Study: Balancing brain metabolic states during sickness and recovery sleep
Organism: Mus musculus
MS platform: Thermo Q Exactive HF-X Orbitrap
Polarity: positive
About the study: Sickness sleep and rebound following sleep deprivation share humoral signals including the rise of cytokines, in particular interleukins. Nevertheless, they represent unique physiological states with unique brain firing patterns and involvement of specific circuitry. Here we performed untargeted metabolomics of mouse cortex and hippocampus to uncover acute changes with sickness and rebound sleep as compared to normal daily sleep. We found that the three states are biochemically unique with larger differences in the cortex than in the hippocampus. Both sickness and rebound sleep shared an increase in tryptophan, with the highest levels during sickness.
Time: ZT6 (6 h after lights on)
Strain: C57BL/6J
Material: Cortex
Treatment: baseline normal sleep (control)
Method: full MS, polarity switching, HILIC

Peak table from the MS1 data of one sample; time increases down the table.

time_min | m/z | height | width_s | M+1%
4.78 | 137.0688 | 4.4e5 | 7 | -
4.78 | 267.0583 | 3.9e5 | 10 | -
4.78 | 402.1398 | 3.3e5 | 14 | -
4.78 | 212.1010 | 3.0e5 | 17 | -
4.78 | 456.2458 | 2.7e5 | 17 | -
4.78 | 135.1515 | 2.6e5 | 11 | -
4.80 | 245.0765 | 1.4e6 | 12 | 12
4.81 | 113.0345 | 4.5e6 | 11 | 3
4.81 | 121.0719 | 4.4e6 | 3 | -
4.81 | 98.0712 | 2.5e6 | 5 | -
4.81 | 101.0709 | 1.5e6 | 20 | -
4.81 | 140.0818 | 1.3e6 | 5 | -
4.81 | 182.1603 | 1.1e6 | 16 | -
4.81 | 112.0868 | 9.4e5 | 5 | -
4.81 | 84.0556 | 8.0e5 | 5 | -
4.81 | 73.0759 | 6.5e5 | 5 | -
4.81 | 179.0927 | 6.3e5 | 9 | -
4.81 | 97.0760 | 5.2e5 | 5 | -
4.81 | 154.0975 | 4.0e5 | 9 | -
4.81 | 165.0770 | 3.9e5 | 10 | -
4.81 | 156.0767 | 3.6e5 | 9 | -
4.81 | 167.0926 | 3.1e5 | 10 | -
4.81 | 117.0658 | 3.0e5 | 11 | -
4.83 | 197.1131 | 3.8e6 | 8 | 6
4.83 | 102.0661 | 2.3e6 | 5 | -
4.85 | 135.1015 | 3.7e6 | 16 | -
4.85 | 229.1544 | 3.4e5 | 38 | -
4.87 | 122.0711 | 4.1e5 | 7 | -
4.91 | 176.1134 | 4.9e6 | 9 | -
4.91 | 85.0760 | 5.2e5 | 6 | -
4.91 | 103.0865 | 4.0e5 | 5 | -
4.93 | 330.0592 | 8.6e5 | 34 | -
4.95 | 122.0689 | 8.4e5 | 16 | -
4.97 | 102.0661 | 4.7e6 | 14 | -
4.97 | 121.0616 | 4.9e5 | 15 | -
5.00 | 138.0490 | 2.6e6 | 7 | -
5.02 | 137.0420 | 3.8e5 | 5 | -
5.04 | 135.1015 | 3.4e6 | 11 | -
5.06 | 159.0276 | 6.9e5 | 14 | -
5.06 | 197.0780 | 5.3e5 | 16 | -
5.06 | 121.0745 | 4.1e5 | 14 | -
5.08 | 273.0838 | 7.2e5 | 15 | 10
5.08 | 137.0579 | 3.7e5 | 10 | -
5.08 | 176.1076 | 2.8e5 | 18 | -
5.10 | 240.1088 | 2.2e6 | 21 | 11
5.10 | 175.0017 | 4.0e5 | 12 | -
5.13 | 302.1243 | 2.2e6 | 15 | 15
5.13 | 73.0759 | 5.4e5 | 5 | -
5.15 | 312.1515 | 5.3e6 | 14 | 6
5.17 | 138.0428 | 1.0e6 | 18 | -
5.17 | 140.0793 | 6.5e5 | 16 | -
5.17 | 129.1098 | 5.6e5 | 6 | -
5.17 | 118.0651 | 5.3e5 | 24 | -
5.17 | 311.1483 | 3.8e5 | 14 | -
5.19 | 111.0810 | 3.4e6 | 8 | -
5.19 | 103.0542 | 1.4e6 | 17 | 10
5.19 | 212.0885 | 3.3e5 | 10 | -
5.19 | 98.0777 | 3.1e5 | 17 | -
5.19 | 144.0808 | 2.9e5 | 17 | -
5.19 | 131.0491 | 2.8e5 | 18 | -
5.21 | 128.1013 | 2.5e6 | 18 | -
5.21 | 121.0840 | 1.4e6 | 16 | -
5.21 | 114.0726 | 6.9e5 | 15 | -
5.21 | 107.0491 | 3.7e5 | 16 | -
5.21 | 137.0502 | 3.0e5 | 10 | -
5.21 | 387.2008 | 3.0e5 | 19 | -
5.21 | 414.2447 | 2.9e5 | 20 | -
5.23 | 174.1068 | 2.8e5 | 16 | -
5.23 | 166.0904 | 2.7e5 | 11 | -
5.25 | 98.0713 | 5.2e6 | 5 | -
5.25 | 112.0869 | 3.1e6 | 5 | -
5.25 | 140.0817 | 2.5e6 | 5 | -
5.25 | 122.0712 | 2.4e6 | 5 | -
5.25 | 110.0713 | 2.3e6 | 5 | -
5.25 | 151.0972 | 1.3e6 | 5 | -
5.25 | 113.0709 | 1.3e6 | 5 | -
5.25 | 97.0760 | 1.3e6 | 5 | -
5.25 | 163.0978 | 1.2e6 | 5 | -
5.25 | 152.0818 | 1.0e6 | 6 | -
5.25 | 125.0822 | 9.2e5 | 5 | -
5.25 | 84.0556 | 8.6e5 | 5 | -
5.25 | 138.0661 | 8.4e5 | 6 | -
5.25 | 167.0926 | 8.4e5 | 5 | -
5.25 | 126.0662 | 8.1e5 | 7 | -
5.25 | 165.0771 | 7.9e5 | 7 | -
5.25 | 95.0604 | 7.0e5 | 5 | -
5.25 | 206.1031 | 5.2e5 | 5 | -
5.25 | 148.0869 | 4.6e5 | 8 | -
5.25 | 139.0977 | 4.4e5 | 6 | -
5.25 | 127.0865 | 4.2e5 | 7 | -
5.25 | 150.0661 | 4.1e5 | 5 | -
5.25 | 117.0658 | 3.6e5 | 3 | -
5.25 | 198.0872 | 3.5e5 | 27 | -
5.27 | 125.0709 | 4.9e6 | 47 | -
5.27 | 114.0662 | 2.0e6 | 6 | -
5.27 | 158.0899 | 5.9e5 | 17 | -
5.27 | 152.1075 | 5.5e5 | 18 | -
5.27 | 126.0774 | 3.5e5 | 17 | -
5.29 | 194.0845 | 5.0e6 | 14 | -
5.29 | 212.0891 | 5.8e5 | 15 | -
5.29 | 159.0651 | 4.3e5 | 199 | -
5.30 | 176.1170 | 5.2e5 | 18 | -
5.32 | 647.4578 | 3.2e5 | 95 | -
5.34 | 125.0709 | 5.5e6 | 7 | -
5.34 | 135.1015 | 3.7e6 | 19 | -
5.34 | 219.0975 | 2.7e6 | 23 | 10
5.34 | 144.1019 | 7.7e5 | 22 | -
5.34 | 298.0964 | 2.7e5 | 74 | -
5.36 | 189.0869 | 3.8e6 | 8 | -
5.36 | 169.0843 | 3.1e5 | 12 | -
5.40 | 212.0892 | 5.1e5 | 18 | -
5.42 | 219.0862 | 1.3e6 | 24 | 10
5.42 | 193.1334 | 5.3e5 | 135 | -
5.44 | 189.0869 | 5.0e6 | 5 | -
5.44 | 204.1230 | 4.6e6 | 9 | -
5.44 | 383.3149 | 2.8e5 | 111 | -
5.46 | 237.0967 | 7.5e5 | 27 | -
5.46 | 254.1232 | 3.9e5 | 24 | -
5.47 | 119.0703 | 2.6e5 | 26 | -
5.51 | 212.0991 | 9.8e5 | 14 | -
5.51 | 212.1016 | 5.5e5 | 8 | -
5.53 | 98.0712 | 3.4e6 | 5 | -
5.53 | 268.1037 | 3.4e6 | 5 | -
5.53 | 112.0869 | 2.5e6 | 5 | -
5.53 | 140.0818 | 2.2e6 | 5 | -
5.53 | 114.0662 | 2.2e6 | 27 | -
5.53 | 123.0665 | 1.7e6 | 6 | -
5.53 | 179.0927 | 1.4e6 | 7 | -
5.53 | 110.0713 | 1.3e6 | 5 | -
5.53 | 122.0713 | 1.1e6 | 5 | -
5.53 | 136.0869 | 9.6e5 | 7 | -
5.53 | 97.0760 | 9.2e5 | 5 | -
5.53 | 149.0822 | 8.5e5 | 8 | -
5.53 | 84.0556 | 8.0e5 | 5 | -
5.53 | 126.0662 | 7.2e5 | 6 | -
5.53 | 152.0818 | 6.8e5 | 6 | -
5.53 | 163.0978 | 6.8e5 | 9 | -
5.53 | 138.0662 | 6.1e5 | 5 | -
5.53 | 176.0936 | 5.6e5 | 5 | -
5.53 | 156.0768 | 5.5e5 | 7 | -
5.53 | 111.0552 | 5.0e5 | 6 | -
5.53 | 164.0926 | 4.5e5 | 6 | -
5.53 | 206.1032 | 4.4e5 | 7 | -
5.53 | 209.1033 | 4.2e5 | 5 | -
5.53 | 117.0658 | 4.1e5 | 6 | -
5.53 | 150.0662 | 3.8e5 | 6 | -
5.55 | 125.0709 | 4.8e6 | 34 | -
5.55 | 130.0499 | 3.7e6 | 23 | -
5.59 | 85.0760 | 3.0e5 | 8 | -
5.59 | 158.0811 | 3.0e5 | 129 | -
5.61 | 172.0603 | 4.1e5 | 31 | -
5.64 | 190.1073 | 1.9e6 | 26 | -
5.66 | 280.1386 | 3.3e5 | 12 | -
5.68 | 239.1387 | 4.9e6 | 15 | 13
5.70 | 112.0504 | 1.1e6 | 14 | -
5.70 | 190.0497 | 6.9e5 | 275 | -
5.72 | 313.1753 | 4.2e5 | 129 | 21
5.76 | 130.0498 | 2.7e6 | 32 | -
5.78 | 148.0603 | 7.5e5 | 18 | -
5.80 | 214.0907 | 3.6e6 | 37 | -
5.83 | 92.1101 | 3.2e6 | 6 | -
5.83 | 127.0726 | 3.8e5 | 12 | -
5.85 | 205.0817 | 2.8e5 | 19 | -
5.87 | 262.1645 | 1.7e6 | 19 | 14
5.87 | 212.0890 | 7.3e5 | 24 | -
5.89 | 140.0818 | 4.8e6 | 6 | -
5.89 | 101.0709 | 4.1e6 | 5 | -
5.89 | 135.1015 | 3.7e6 | 36 | -
5.89 | 110.0713 | 3.4e6 | 7 | -
5.89 | 202.1801 | 2.6e6 | 5 | -
5.89 | 151.0975 | 2.3e6 | 5 | -
5.89 | 268.1037 | 2.2e6 | 5 | -
5.89 | 73.0760 | 2.1e6 | 8 | -
5.89 | 84.0556 | 1.9e6 | 5 | -
5.89 | 113.0709 | 1.9e6 | 5 | -
5.89 | 122.0712 | 1.8e6 | 8 | -
5.89 | 123.0665 | 1.8e6 | 9 | -
5.89 | 126.0662 | 1.7e6 | 5 | -
5.89 | 136.0869 | 1.6e6 | 9 | -
5.89 | 117.0658 | 1.4e6 | 6 | -
5.89 | 156.0768 | 1.3e6 | 9 | -
5.89 | 95.0603 | 1.2e6 | 5 | -
5.89 | 99.0553 | 1.0e6 | 5 | -
5.89 | 138.0662 | 9.6e5 | 5 | -
5.89 | 111.0553 | 8.4e5 | 5 | -
5.89 | 89.0709 | 7.8e5 | 5 | -
5.89 | 127.0866 | 7.8e5 | 5 | -
5.89 | 176.0927 | 7.5e5 | 5 | -
5.89 | 143.0815 | 6.9e5 | 8 | -
5.89 | 164.0928 | 6.6e5 | 5 | -
5.89 | 109.0760 | 6.5e5 | 5 | -
5.89 | 129.0658 | 6.2e5 | 6 | -
5.89 | 209.1032 | 6.0e5 | 6 | -
5.89 | 150.0662 | 5.6e5 | 5 | -
5.89 | 103.0866 | 4.8e5 | 11 | -
5.89 | 100.0392 | 4.3e5 | 5 | -
5.89 | 212.1125 | 4.1e5 | 5 | -
5.89 | 244.1179 | 3.8e5 | 15 | -
5.89 | 172.1086 | 3.6e5 | 8 | -
5.89 | 159.0764 | 3.1e5 | 7 | -
5.89 | 132.0768 | 3.0e5 | 7 | -
5.89 | 167.0814 | 2.6e5 | 7 | -
5.93 | 162.0759 | 3.2e6 | 5 | -
5.93 | 85.0283 | 1.1e6 | 9 | -
5.95 | 139.1120 | 5.5e5 | 7 | -
5.97 | 122.0599 | 3.5e5 | 14 | -
5.97 | 377.2501 | 3.3e5 | 16 | -
5.97 | 322.1062 | 3.3e5 | 23 | -
5.97 | 204.1319 | 3.2e5 | 11 | -
5.97 | 343.1892 | 3.1e5 | 17 | -
5.98 | 138.1157 | 2.6e6 | 14 | -
5.98 | 241.1544 | 1.9e6 | 95 | 14
5.98 | 201.0869 | 7.5e5 | 21 | -
5.98 | 168.0688 | 4.9e5 | 90 | -
5.98 | 144.1018 | 4.8e5 | 19 | -
5.98 | 132.1138 | 4.3e5 | 15 | -
5.98 | 87.0998 | 4.1e5 | 11 | -
5.98 | 132.0990 | 3.4e5 | 15 | -
5.98 | 180.1455 | 3.2e5 | 11 | -
5.98 | 147.0804 | 2.8e5 | 60 | -
6.00 | 98.0712 | 1.2e6 | 3 | -
6.00 | 73.0760 | 5.3e5 | 8 | -
6.00 | 714.4677 | 4.5e5 | 96 | -
6.00 | 91.1068 | 3.9e5 | 14 | -
6.02 | 135.1015 | 3.7e6 | 7 | -
6.04 | 85.0284 | 2.1e6 | 7 | -
6.04 | 157.0607 | 1.6e6 | 21 | -
6.04 | 212.0891 | 1.1e6 | 34 | -
6.04 | 145.0495 | 6.3e5 | 14 | -
6.06 | 137.0457 | 2.6e6 | 3 | -
6.06 | 205.1205 | 4.5e5 | 17 | -
6.08 | 144.9821 | 1.1e6 | 88 | -
6.08 | 84.0444 | 8.1e5 | 15 | -
6.08 | 339.1635 | 4.5e5 | 25 | -
6.08 | 210.0794 | 2.7e5 | 50 | -
6.10 | 190.1072 | 2.9e6 | 33 | -
6.12 | 610.1834 | 3.6e5 | 29 | -
6.12 | 332.1463 | 3.1e5 | 16 | -
6.13 | 223.0340 | 4.2e5 | 15 | -
6.15 | 135.1015 | 3.6e6 | 8 | -
6.15 | 201.0521 | 2.9e6 | 24 | -
6.23 | 137.0424 | 1.2e6 | 7 | -
6.23 | 137.0577 | 5.8e5 | 10 | -
6.23 | 161.0960 | 3.6e5 | 238 | -
6.25 | 137.0317 | 9.8e5 | 5 | -
6.25 | 212.1191 | 8.4e5 | 24 | -
6.25 | 169.1222 | 4.3e5 | 132 | -
6.25 | 137.0510 | 3.9e5 | 11 | -
6.25 | 352.1232 | 2.9e5 | 28 | -
6.27 | 125.0708 | 4.0e6 | 7 | -
6.27 | 559.1498 | 9.3e5 | 11 | 22
6.27 | 195.1226 | 5.0e5 | 71 | -
6.27 | 146.9802 | 4.6e5 | 88 | -
6.27 | 213.1231 | 3.4e5 | 14 | -
6.27 | 292.0727 | 3.0e5 | 11 | -
6.27 | 178.0721 | 2.8e5 | 15 | -
6.29 | 86.0963 | 5.5e6 | 15 | -
6.29 | 537.1679 | 4.2e6 | 10 | 21
6.29 | 138.0427 | 2.9e6 | 12 | 6
6.29 | 210.1335 | 2.5e6 | 154 | -
6.29 | 270.0850 | 6.9e5 | 12 | -
6.29 | 139.1217 | 5.4e5 | 14 | -
6.29 | 139.1156 | 5.4e5 | 12 | -
6.29 | 67.2707 | 5.2e5 | 12 | -
6.29 | 67.2713 | 4.2e5 | 14 | -
6.29 | 119.0351 | 4.0e5 | 11 | -
6.29 | 139.1328 | 3.9e5 | 12 | -
6.30 | 372.1507 | 3.2e6 | 16 | 14
6.30 | 138.1156 | 2.5e6 | 15 | -
6.30 | 110.0348 | 5.3e5 | 12 | -
6.32 | 407.1990 | 2.7e6 | 11 | 11
6.32 | 291.0694 | 1.9e6 | 15 | -
6.32 | 137.0324 | 1.5e6 | 6 | -
6.32 | 400.1820 | 1.1e6 | 12 | 24
6.32 | 276.1954 | 6.1e5 | 204 | -
6.32 | 480.1750 | 5.9e5 | 12 | -
6.32 | 137.0597 | 5.6e5 | 14 | -
6.32 | 350.2061 | 4.1e5 | 15 | -
6.32 | 137.0365 | 3.8e5 | 15 | -
6.32 | 269.0510 | 3.1e5 | 6 | -
6.34 | 137.0491 | 1.5e6 | 11 | -
6.34 | 307.0433 | 1.0e6 | 14 | -
6.34 | 391.2836 | 5.0e5 | 26 | -
6.34 | 173.0919 | 3.8e5 | 21 | -
6.34 | 269.0809 | 3.4e5 | 11 | -
6.34 | 489.3973 | 3.2e5 | 77 | -
6.36 | 175.0712 | 1.2e6 | 20 | -
6.36 | 139.1222 | 4.8e5 | 15 | -
6.38 | 133.0720 | 5.1e5 | 10 | -
6.40 | 98.0712 | 2.4e6 | 5 | -
6.40 | 138.0548 | 2.3e6 | 5 | -
6.40 | 112.0869 | 1.4e6 | 5 | -
6.40 | 268.1036 | 1.1e6 | 5 | -
6.40 | 140.0817 | 9.9e5 | 5 | -
6.40 | 84.0556 | 6.5e5 | 6 | -
6.40 | 102.0661 | 5.9e5 | 5 | -
6.40 | 170.0924 | 5.7e5 | 6 | -
6.40 | 117.0657 | 4.6e5 | 6 | -
6.40 | 172.0967 | 4.4e5 | 112 | -
6.40 | 126.0661 | 4.3e5 | 7 | -
6.40 | 110.0712 | 4.0e5 | 8 | -
6.40 | 152.0818 | 3.9e5 | 5 | -
6.40 | 97.0760 | 3.5e5 | 7 | -
6.40 | 209.1033 | 3.2e5 | 9 | -
6.40 | 128.0817 | 2.7e5 | 14 | -
6.42 | 392.1479 | 1.8e6 | 9 | 20
6.42 | 163.1327 | 9.1e5 | 269 | -
6.42 | 424.1520 | 5.4e5 | 10 | -
6.42 | 418.1383 | 3.5e5 | 11 | -
6.44 | 104.0528 | 1.9e6 | 6 | -
6.45 | 155.0103 | 5.5e5 | 16 | -
6.45 | 150.0542 | 3.3e5 | 10 | -
6.45 | 156.0671 | 3.0e5 | 7 | -
6.47 | 212.0897 | 1.0e6 | 35 | -
6.47 | 215.0941 | 4.1e5 | 67 | -
6.47 | 119.0854 | 3.7e5 | 60 | -
6.47 | 153.0909 | 2.8e5 | 140 | -
6.49 | 109.0633 | 4.4e6 | 6 | -
6.49 | 248.1489 | 2.2e6 | 14 | 12
6.49 | 102.0549 | 5.9e5 | 12 | -
6.49 | 212.1214 | 5.5e5 | 8 | -
6.49 | 158.0447 | 5.1e5 | 14 | -
6.49 | 151.0577 | 4.5e5 | 9 | -
6.51 | 104.0528 | 2.3e6 | 8 | -
6.51 | 107.0653 | 1.0e6 | 11 | -
6.51 | 91.0397 | 4.6e5 | 9 | -
6.53 | 155.0688 | 5.4e6 | 8 | -
6.53 | 109.0633 | 5.2e6 | 6 | -
6.53 | 125.0709 | 3.3e6 | 5 | -
6.53 | 155.0750 | 1.9e6 | 11 | 10
6.53 | 222.1251 | 6.5e5 | 15 | -
6.53 | 100.0505 | 2.9e5 | 8 | -
6.55 | 138.0548 | 5.3e6 | 11 | 6
6.55 | 112.0868 | 5.9e5 | 6 | -
6.55 | 84.0556 | 3.1e5 | 5 | -
6.57 | 190.1072 | 4.0e6 | 23 | 8
6.57 | 367.1593 | 4.1e5 | 14 | -
6.57 | 156.0674 | 3.7e5 | 14 | -
6.59 | 125.0709 | 3.2e6 | 17 | -
6.59 | 239.1058 | 3.1e5 | 73 | -
6.64 | 190.1073 | 3.7e6 | 14 | -
6.64 | 152.1280 | 2.1e6 | 695 | -
6.64 | 261.1442 | 4.0e5 | 11 | -
6.66 | 224.1127 | 3.1e6 | 14 | 8
6.68 | 212.0891 | 9.1e5 | 19 | -
6.68 | 111.1168 | 6.5e5 | 337 | -
6.70 | 205.0970 | 1.6e6 | 3 | -
6.70 | 246.1301 | 9.4e5 | 11 | 33
6.72 | 125.0709 | 2.8e6 | 16 | -
6.72 | 491.2525 | 5.0e5 | 15 | 24
6.72 | 171.1015 | 2.9e5 | 18 | -
6.72 | 464.1691 | 2.9e5 | 12 | -
6.74 | 315.1579 | 8.0e5 | 59 | -
6.74 | 206.1386 | 5.1e5 | 12 | -
6.76 | 125.0361 | 5.0e5 | 29 | -
6.77 | 245.1605 | 4.9e5 | 11 | -
6.77 | 295.1283 | 3.1e5 | 9 | -
6.77 | 244.1289 | 2.9e5 | 11 | -
6.79 | 239.1387 | 4.5e6 | 68 | -
6.79 | 713.0659 | 7.3e5 | 14 | -
6.79 | 140.1433 | 3.7e5 | 23 | -
6.81 | 124.0967 | 2.0e6 | 71 | -
6.81 | 711.0687 | 6.0e5 | 14 | -
6.81 | 139.1117 | 5.6e5 | 157 | -
6.81 | 118.0650 | 5.1e5 | 11 | -
6.81 | 144.0807 | 3.8e5 | 10 | -
6.81 | 717.0598 | 3.7e5 | 12 | -
6.81 | 159.0916 | 3.5e5 | 10 | -
6.81 | 227.0787 | 2.7e5 | 9 | -
6.83 | 313.9826 | 8.9e5 | 14 | 19
6.83 | 146.0599 | 6.3e5 | 10 | -
6.83 | 715.0627 | 6.2e5 | 12 | -
6.83 | 183.0433 | 5.7e5 | 11 | -
6.83 | 210.0609 | 5.4e5 | 17 | -
6.83 | 709.0720 | 3.2e5 | 12 | -
6.83 | 204.0531 | 3.1e5 | 42 | -
6.83 | 430.1559 | 3.0e5 | 9 | -
6.87 | 98.0712 | 7.5e5 | 7 | -
6.87 | 144.0654 | 3.9e5 | 24 | -
6.87 | 282.0828 | 3.8e5 | 8 | -
6.89 | 204.0865 | 2.4e6 | 16 | -
6.89 | 455.1798 | 7.9e5 | 11 | 21
6.89 | 487.1775 | 7.0e5 | 8 | 23
6.91 | 186.0759 | 9.7e5 | 16 | -
6.91 | 245.0765 | 6.4e5 | 10 | -
6.91 | 112.0520 | 3.5e5 | 5 | -
6.91 | 209.0555 | 2.7e5 | 10 | -
6.92 | 212.0991 | 1.8e6 | 21 | -
6.92 | 222.0969 | 7.0e5 | 18 | -
6.92 | 126.0549 | 4.3e5 | 21 | -
6.94 | 325.1599 | 2.8e5 | 12 | -
6.96 | 148.0967 | 1.1e6 | 15 | -
6.96 | 77.0911 | 6.8e5 | 3 | -
6.98 | 79.0211 | 5.8e5 | 340 | -
7.00 | 122.0811 | 2.8e6 | 106 | 5
7.00 | 391.9599 | 3.4e5 | 28 | -
7.04 | 72.0807 | 4.7e6 | 5 | -
7.04 | 125.0709 | 2.9e6 | 12 | -
7.04 | 319.1130 | 1.5e6 | 11 | 11
7.06 | 119.0895 | 3.1e6 | 14 | -
